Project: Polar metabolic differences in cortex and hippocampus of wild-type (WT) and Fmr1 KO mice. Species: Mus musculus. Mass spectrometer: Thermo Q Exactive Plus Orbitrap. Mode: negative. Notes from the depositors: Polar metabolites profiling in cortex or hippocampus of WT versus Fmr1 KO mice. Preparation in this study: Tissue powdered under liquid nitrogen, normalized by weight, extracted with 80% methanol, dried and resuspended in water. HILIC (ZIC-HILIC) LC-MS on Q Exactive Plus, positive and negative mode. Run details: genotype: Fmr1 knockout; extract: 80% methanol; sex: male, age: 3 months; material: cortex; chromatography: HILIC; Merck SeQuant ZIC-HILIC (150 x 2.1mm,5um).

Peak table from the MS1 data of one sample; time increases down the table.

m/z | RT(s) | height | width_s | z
540.994 | 609 | 6.4e4 | 10 | -
359.032 | 609 | 6.1e4 | 14 | -
480.972 | 609 | 5.7e4 | 10 | -
453.021 | 609 | 5.0e4 | 6 | -
199.133 | 609 | 3.8e4 | 32 | -
232.046 | 609 | 3.8e4 | 9 | -
192.022 | 609 | 3.7e4 | 7 | -
330.050 | 609 | 3.7e4 | 13 | -
536.069 | 609 | 3.1e5 | 17 | -
357.000 | 609 | 2.2e5 | 44 | -
425.006 | 609 | 1.3e5 | 27 | -
323.079 | 609 | 7.9e4 | 11 | -
373.035 | 609 | 7.4e4 | 10 | -
282.020 | 611 | 3.5e5 | 19 | 2
129.091 | 611 | 2.1e5 | 111 | -
309.506 | 611 | 1.2e5 | 20 | -
75.771 | 611 | 6.4e4 | 29 | -
390.955 | 611 | 5.4e4 | 16 | -
103.039 | 611 | 5.2e4 | 74 | -
474.085 | 611 | 4.3e4 | 14 | -
71.268 | 611 | 3.3e4 | 23 | -
465.150 | 611 | 1.4e5 | 15 | -
576.091 | 611 | 9.6e4 | 9 | -
587.030 | 611 | 8.2e4 | 17 | -
303.065 | 612 | 2.0e5 | 26 | -
303.069 | 612 | 1.7e5 | 24 | -
533.103 | 612 | 1.0e5 | 17 | -
175.043 | 612 | 6.0e4 | 6 | -
565.119 | 612 | 6.0e4 | 27 | -
282.963 | 612 | 4.9e4 | 6 | -
303.112 | 612 | 4.9e4 | 10 | -
114.018 | 612 | 3.4e4 | 6 | -
242.220 | 612 | 3.3e4 | 114 | -
461.028 | 612 | 2.5e5 | 27 | 1
349.054 | 612 | 1.1e5 | 34 | -
303.107 | 612 | 6.3e4 | 14 | -
616.263 | 612 | 6.2e4 | 30 | -
152.985 | 613 | 3.4e5 | 19 | -
481.050 | 613 | 2.2e5 | 19 | -
83.024 | 613 | 1.2e5 | 7 | -
